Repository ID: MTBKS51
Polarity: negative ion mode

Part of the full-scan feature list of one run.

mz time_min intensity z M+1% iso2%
509.336 16.79 5.4e1 - - -
485.281 16.79 4.9e1 - - -
144.921 16.79 4.1e1 - - -
930.698 16.79 3.8e1 - - -
1120.835 16.79 3.1e1 - - -
993.722 16.79 2.9e1 - - -
1161.819 16.79 2.6e1 - - -
920.647 16.79 2.6e1 - - -
718.932 16.79 1.2e1 - - -
1093.800 16.79 2.4e1 - - -
910.721 16.80 3.2e1 - - -
1045.755 16.80 2.6e1 - - -
395.262 16.80 2.2e1 - - -
810.359 16.80 1.9e1 - - -
438.344 16.80 1.9e1 - - -
1077.785 16.81 4.5e1 - - -
1156.828 16.81 1.7e1 - - -
943.708 16.82 3.3e1 - - -
1149.819 16.82 2.9e1 - - -
118.900 16.82 2.2e1 - - -
926.685 16.82 1.8e1 - - -
871.662 16.83 5.8e1 - - -
1106.809 16.83 2.9e1 - - -
639.471 16.84 2.8e1 - - -
830.604 16.84 2.6e1 - - -
897.691 16.84 2.5e1 - - -
1046.751 16.84 2.1e1 - - -
789.550 16.84 5.6e1 - - -
991.708 16.84 3.8e1 - - -
219.842 16.84 3.6e1 - - -
135.895 16.84 3.6e1 - - -
712.485 16.84 3.2e1 - - -
886.684 16.84 3.1e1 - - -
1137.838 16.84 3.1e1 - - -
383.181 16.84 2.7e1 - - -
1094.809 16.84 2.6e1 - - -
875.678 16.84 2.3e1 - - -
494.098 16.84 1.9e1 - - -
781.598 16.84 1.6e1 - - -
1013.772 16.84 1.4e1 - - -
940.722 16.84 1.4e1 - - -
885.664 16.85 5.6e1 1 77 -
1139.806 16.85 4.9e1 1 70 52
871.641 16.85 4.2e1 - - -
927.680 16.85 3.0e1 - - -
1161.833 16.85 2.7e1 - - -
1103.774 16.85 2.7e1 - - -
628.447 16.85 2.6e1 - - -
847.604 16.85 2.3e1 - - -
802.575 16.85 1.6e1 - - -
931.669 16.86 5.2e1 1 70 -
909.717 16.86 3.7e1 - - -
496.317 16.86 3.6e1 - - -
801.601 16.86 2.9e1 - - -
1131.822 16.86 2.6e1 - - -
549.467 16.86 1.9e1 - - -
965.702 16.86 1.7e1 - - -
907.664 16.86 1.7e1 - - -
834.658 16.86 1.4e1 - - -
1119.823 16.87 4.9e1 1 82 -
700.489 16.87 4.6e1 - - -
913.646 16.87 3.9e1 - - -
859.622 16.87 3.2e1 - - -
921.643 16.87 2.4e1 - - -
914.679 16.87 2.3e1 - - -
1122.786 16.87 2.2e1 - - -
541.419 16.88 5.1e1 - - -
900.635 16.88 2.9e1 - - -
667.521 16.88 2.8e1 - - -
234.817 16.88 2.4e1 - - -
947.675 16.88 2.2e1 - - -
483.338 16.88 1.9e1 - - -
727.501 16.89 4.9e1 - - -
568.438 16.89 3.7e1 - - -
997.778 16.89 3.0e1 - - -
199.853 16.89 3.0e1 - - -
951.674 16.89 2.8e1 - - -
1019.734 16.89 2.3e1 - - -
846.614 16.89 2.3e1 - - -
642.456 16.89 2.1e1 - - -
245.154 16.89 1.8e1 - - -
696.541 16.89 1.7e1 - - -
574.434 16.90 3.4e1 - - -
557.357 16.90 3.0e1 - - -
832.608 16.90 2.9e1 - - -
897.645 16.90 2.3e1 - - -
822.622 16.90 1.5e1 - - -
486.288 16.90 1.1e1 - - -
1091.805 16.90 3.9e1 - - -
896.697 16.90 2.8e1 - - -
933.663 16.90 2.7e1 - - -
833.626 16.90 2.5e1 - - -
977.728 16.90 2.4e1 - - -
325.180 16.90 2.1e1 - - -
1136.833 16.91 5.9e1 - - -
918.681 16.91 4.9e1 - - -
1149.846 16.91 3.0e1 - - -
1047.746 16.91 2.6e1 - - -
845.601 16.92 3.5e1 - - -
829.618 16.92 3.3e1 1 70 -
1163.856 16.92 1.9e1 - - -
563.443 16.93 3.0e1 - - -
932.664 16.93 2.8e1 - - -
872.662 16.93 2.3e1 - - -
406.269 16.94 5.1e1 - - -
578.436 16.94 3.4e1 - - -
686.509 16.94 3.1e1 - - -
293.179 16.94 1.9e1 - - -
118.898 16.95 3.3e1 - - -
926.700 16.95 2.9e1 - - -
1104.803 16.95 2.6e1 - - -
677.368 16.95 2.0e1 - - -
1176.832 16.95 2.0e1 - - -
1011.750 16.95 1.7e1 - - -
919.679 16.95 3.4e1 - - -
1132.840 16.95 1.8e1 - - -
819.601 16.95 1.7e1 - - -
184.863 16.95 1.6e1 - - -
725.522 16.96 4.3e1 - - -
889.684 16.96 4.3e1 - - -
874.654 16.96 2.7e1 - - -
1151.830 16.96 2.5e1 - - -
1053.757 16.96 1.3e1 - - -
656.522 16.97 2.9e1 - - -
201.852 16.97 2.0e1 - - -
687.504 16.97 1.9e1 - - -
1177.812 16.97 1.7e1 - - -
719.622 16.98 3.5e1 - - -
453.325 16.98 3.4e1 - - -
528.437 16.98 1.5e1 - - -
966.711 16.98 1.2e1 - - -
1017.731 16.98 1.1e1 - - -
831.599 16.99 4.3e1 - - -
781.448 16.99 3.8e1 - - -
1045.756 16.99 3.0e1 - - -
997.782 16.99 3.0e1 - - -
1052.803 16.99 2.7e1 - - -
956.727 16.99 1.8e1 - - -
1155.825 16.99 1.8e1 - - -
897.688 17.00 3.0e1 - - -
1080.811 17.00 2.5e1 - - -
1077.762 17.00 5.0e1 - - -
1066.783 17.00 3.8e1 - - -
1006.719 17.00 2.6e1 - - -
1079.792 17.00 2.5e1 - - -
846.604 17.00 2.0e1 - - -
571.380 17.01 4.6e1 - - -
1149.822 17.02 3.7e1 - - -
937.685 17.02 2.9e1 - - -
1162.809 17.02 2.7e1 - - -
325.181 17.02 2.0e1 - - -
958.692 17.02 1.8e1 - - -
899.651 17.03 4.2e1 - - -
164.836 17.03 3.0e1 - - -
815.587 17.03 2.9e1 - - -
1046.771 17.03 2.3e1 - - -
574.436 17.03 2.2e1 - - -
918.690 17.04 4.7e1 - - -
1103.801 17.04 3.1e1 - - -
1137.819 17.04 2.8e1 - - -
1170.805 17.04 1.2e1 - - -
991.712 17.05 4.4e1 1 86 -
1105.820 17.05 4.1e1 - - -
817.582 17.05 3.1e1 - - -
944.716 17.05 2.3e1 - - -
896.715 17.05 2.3e1 - - -
565.417 17.05 1.9e1 - - -
1013.757 17.05 1.6e1 - - -
931.677 17.06 5.1e1 1 62 -
1092.796 17.06 4.3e1 - - -
349.240 17.06 2.4e1 - - -
642.432 17.06 2.4e1 - - -
955.731 17.06 2.3e1 - - -
1119.810 17.06 5.2e1 - - -
789.554 17.06 5.2e1 - - -
860.582 17.06 4.3e1 - - -
1121.815 17.06 4.1e1 - - -
930.687 17.06 3.6e1 - - -
1140.794 17.06 3.4e1 - - -
727.500 17.06 3.3e1 - - -
787.598 17.06 2.9e1 - - -
1008.739 17.06 2.4e1 - - -
1145.810 17.06 2.2e1 - - -
574.422 17.06 2.2e1 - - -
1175.845 17.07 2.6e1 - - -
1148.816 17.07 2.5e1 - - -
1066.784 17.08 4.1e1 - - -
1161.837 17.08 3.4e1 - - -
846.596 17.08 2.4e1 - - -
496.347 17.09 5.9e1 - - -
925.669 17.09 4.2e1 - - -
845.616 17.09 4.1e1 - - -
1175.808 17.09 2.6e1 - - -
1138.821 17.09 2.2e1 - - -
1006.761 17.09 2.2e1 - - -
656.519 17.09 2.1e1 - - -
113.925 17.10 4.4e1 - - -
1163.817 17.10 2.5e1 - - -
682.523 17.10 2.2e1 - - -
1181.838 17.10 2.0e1 - - -
677.409 17.11 5.9e1 1 69 -
199.853 17.11 5.9e1 - - -
1078.775 17.11 4.7e1 - - -
1149.830 17.11 3.6e1 1 67 -
993.737 17.11 3.6e1 - - -
875.651 17.11 2.8e1 - - -
1104.803 17.11 2.7e1 - - -
137.889 17.11 2.6e1 - - -
709.535 17.11 2.6e1 - - -
883.655 17.11 1.8e1 - - -
918.670 17.11 4.9e1 - - -
1131.831 17.11 2.4e1 - - -
325.184 17.11 2.2e1 - - -
934.694 17.11 2.0e1 - - -
1033.760 17.11 1.9e1 - - -
741.491 17.12 3.5e1 - - -
201.853 17.12 3.3e1 - - -
1035.732 17.13 4.5e1 - - -
1117.797 17.13 3.6e1 - - -
795.603 17.14 3.2e1 - - -
132.867 17.14 3.2e1 - - -
1045.759 17.14 3.0e1 - - -
553.420 17.14 1.4e1 - - -
889.678 17.15 4.5e1 - - -
1079.783 17.15 3.8e1 - - -
613.451 17.15 3.7e1 - - -
649.228 17.15 3.3e1 - - -
395.255 17.15 2.8e1 - - -
998.767 17.15 2.1e1 - - -
1046.749 17.15 2.0e1 - - -
925.230 17.15 2.0e1 - - -
1095.806 17.15 1.9e1 - - -
1008.767 17.15 1.9e1 - - -
184.861 17.15 1.3e1 - - -
577.433 17.16 4.1e1 - - -
904.681 17.16 3.4e1 1 74 -
586.381 17.16 2.5e1 - - -
1129.808 17.16 1.7e1 - - -
1107.818 17.17 3.4e1 - - -
219.841 17.17 2.6e1 - - -
726.529 17.17 2.3e1 - - -
1036.735 17.17 2.3e1 - - -
687.509 17.17 2.1e1 - - -
153.868 17.17 1.9e1 - - -
831.597 17.17 5.0e1 - - -
485.282 17.17 4.1e1 - - -
1093.782 17.17 3.2e1 - - -
848.618 17.17 3.1e1 - - -
1175.823 17.17 2.4e1 - - -
1077.780 17.18 5.5e1 - - -
1105.806 17.18 4.8e1 - - -
913.667 17.18 3.8e1 - - -
1147.813 17.18 2.8e1 - - -
1141.832 17.18 2.2e1 - - -
1051.767 17.20 5.0e1 - - -
1066.807 17.20 4.3e1 - - -
1139.791 17.20 4.2e1 - - -
1140.812 17.20 3.8e1 - - -
557.414 17.20 3.2e1 - - -
1162.838 17.21 2.3e1 - - -
1011.760 17.21 2.1e1 - - -
627.450 17.22 5.7e1 1 50 -
847.621 17.22 4.7e1 - - -
132.868 17.22 4.2e1 - - -
933.661 17.22 3.3e1 - - -
1006.738 17.22 2.3e1 - - -
1157.821 17.22 2.3e1 - - -
325.185 17.22 2.2e1 - - -
955.725 17.22 1.8e1 - - -
199.805 17.23 5.9e1 - - -
1091.805 17.23 4.5e1 1 102 -
947.704 17.23 2.0e1 - - -
1053.758 17.23 1.9e1 - - -
860.631 17.23 2.7e1 - - -
713.160 17.23 2.1e1 - - -
1095.823 17.23 1.9e1 - - -
709.528 17.23 1.5e1 - - -
144.921 17.24 5.4e1 - - -
1078.782 17.24 4.7e1 - - -
937.668 17.24 3.1e1 - - -
1033.761 17.24 2.9e1 - - -
939.693 17.24 2.9e1 - - -
881.632 17.24 2.3e1 - - -
1181.837 17.24 2.2e1 - - -
1073.767 17.24 1.9e1 - - -
711.503 17.25 4.6e1 - - -
957.713 17.25 2.8e1 - - -
1148.834 17.25 2.7e1 - - -
921.670 17.25 2.4e1 - - -
1122.841 17.25 2.4e1 - - -
1442.025 17.25 1.6e1 - - -
731.486 17.26 2.4e1 - - -
1045.787 17.26 2.2e1 - - -
201.804 17.26 1.6e1 - - -
1171.791 17.26 1.3e1 - - -
485.281 17.27 5.8e1 - - -
1179.824 17.27 4.8e1 - - -
627.440 17.27 4.3e1 - - -
719.638 17.27 2.7e1 - - -
801.608 17.27 1.9e1 - - -
1177.834 17.27 1.8e1 - - -
222.837 17.27 1.7e1 - - -
101.931 17.28 5.2e1 - - -
1079.763 17.28 3.3e1 1 55 -
613.424 17.28 3.0e1 - - -
1141.807 17.28 1.9e1 - - -
1062.796 17.28 1.4e1 - - -
234.819 17.28 5.4e1 - - -
829.617 17.28 5.1e1 - - -
713.512 17.28 5.0e1 - - -
1051.805 17.28 4.1e1 - - -
686.504 17.28 3.5e1 - - -
1147.822 17.28 2.7e1 - - -
995.739 17.28 2.7e1 - - -
1175.838 17.28 2.6e1 - - -
137.889 17.28 2.4e1 - - -
468.324 17.28 2.2e1 - - -
891.665 17.28 1.6e1 - - -
793.594 17.28 1.4e1 - - -
911.691 17.29 4.3e1 - - -
681.509 17.29 4.2e1 1 58 -
1139.796 17.29 3.8e1 - - -
775.581 17.29 3.8e1 - - -
1089.790 17.29 1.9e1 - - -
120.897 17.29 1.3e1 - - -
926.209 17.29 1.2e1 - - -
655.485 17.30 5.0e1 1 39 -
847.610 17.30 4.9e1 - - -
1117.822 17.30 3.9e1 - - -
910.718 17.30 3.4e1 - - -
773.583 17.30 3.2e1 - - -
733.611 17.30 2.5e1 - - -
1108.832 17.30 2.4e1 - - -
236.817 17.30 2.2e1 - - -
1052.767 17.30 1.8e1 - - -
1071.782 17.30 1.5e1 - - -
144.923 17.31 5.3e1 - - -
930.699 17.31 4.3e1 - - -
787.585 17.31 3.7e1 - - -
1103.781 17.31 3.4e1 - - -
406.264 17.31 3.3e1 - - -
932.663 17.31 2.9e1 - - -
1061.747 17.31 2.4e1 - - -
1109.801 17.31 2.3e1 - - -
767.623 17.31 2.3e1 - - -
934.672 17.31 1.4e1 - - -
1149.839 17.32 4.2e1 - - -
846.622 17.32 4.1e1 - - -
782.600 17.32 2.9e1 - - -
861.637 17.32 2.8e1 - - -
1019.730 17.32 2.4e1 - - -
931.690 17.33 4.4e1 - - -
997.749 17.33 3.0e1 - - -
905.682 17.33 2.4e1 - - -
1076.778 17.33 1.6e1 - - -
199.852 17.33 5.0e1 - - -
895.709 17.33 3.0e1 - - -
615.450 17.33 2.7e1 - - -
486.286 17.33 2.1e1 - - -
102.931 17.33 1.4e1 - - -
944.707 17.34 3.5e1 - - -
957.728 17.34 3.1e1 - - -
992.716 17.34 2.9e1 - - -
945.685 17.34 2.9e1 - - -
1131.802 17.34 2.4e1 - - -
1006.745 17.34 2.3e1 - - -
249.149 17.34 2.1e1 - - -
779.622 17.34 1.8e1 - - -
466.336 17.35 5.8e1 - - -
996.745 17.35 1.9e1 - - -
782.612 17.36 2.9e1 - - -
924.680 17.36 2.8e1 - - -
931.661 17.37 4.2e1 - - -
695.535 17.37 3.9e1 - - -
1179.812 17.37 2.6e1 - - -
914.670 17.37 2.5e1 - - -
113.925 17.38 5.1e1 - - -
101.929 17.38 4.8e1 - - -
1091.791 17.38 4.3e1 - - -
932.678 17.38 2.4e1 - - -
629.436 17.38 2.2e1 - - -
788.528 17.38 1.9e1 - - -
614.468 17.38 1.8e1 - - -
1138.844 17.38 1.7e1 - - -
1153.833 17.38 1.7e1 - - -
926.697 17.38 1.6e1 - - -
155.868 17.38 1.4e1 - - -
1136.827 17.39 5.4e1 - - -
930.685 17.39 4.4e1 - - -
480.338 17.39 3.7e1 - - -
799.584 17.39 3.4e1 - - -
1045.741 17.39 2.6e1 - - -
1108.818 17.39 2.4e1 - - -
599.368 17.39 2.0e1 - - -
293.178 17.39 1.7e1 - - -
101.932 17.39 4.9e1 - - -
1035.754 17.39 4.0e1 1 69 -
890.676 17.39 3.3e1 - - -
999.761 17.39 2.7e1 - - -
1081.787 17.39 2.3e1 - - -
